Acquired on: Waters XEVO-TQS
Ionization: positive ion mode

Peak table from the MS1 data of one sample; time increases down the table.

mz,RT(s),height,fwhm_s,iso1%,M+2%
75.535,335,5.4e6,153,-,-
99.871,335,4.9e6,84,-,-
144.957,335,4.1e6,16,-,-
99.359,335,3.7e6,8,-,-
159.430,337,5.8e6,20,-,-
173.647,337,5.2e6,22,-,-
119.340,337,4.5e6,53,-,-
132.725,337,4.4e6,10,-,-
199.326,337,4.4e6,20,-,-
148.671,337,4.1e6,12,-,-
174.223,340,5.9e6,49,-,-
110.823,340,4.3e6,39,-,-
178.129,340,4.3e6,12,-,-
120.109,340,4.0e6,43,-,-
540.862,342,6.7e6,35,-,-
518.389,342,5.2e6,35,-,-
100.256,342,4.9e6,63,-,-
144.829,342,4.4e6,22,-,-
540.222,344,7.4e6,51,-,-
118.764,344,5.9e6,124,-,-
99.807,344,5.8e6,77,-,-
518.325,344,5.2e6,27,-,-
118.636,344,4.7e6,16,-,-
539.901,344,4.5e6,16,-,-
161.927,344,4.3e6,12,-,-
128.562,344,4.2e6,33,-,-
87.447,346,7.1e6,116,-,-
540.798,346,5.8e6,31,-,-
170.701,346,5.5e6,43,-,-
169.804,346,4.9e6,16,-,-
540.286,348,7.7e6,63,-,-
71.756,348,6.5e6,122,-,-
540.093,348,6.4e6,33,-,-
111.079,348,6.1e6,18,-,-
127.858,348,5.5e6,112,-,-
129.715,348,5.1e6,29,-,-
175.120,348,4.3e6,51,-,-
161.607,348,4.2e6,37,-,-
128.050,350,5.1e6,57,-,-
162.504,350,5.1e6,18,-,-
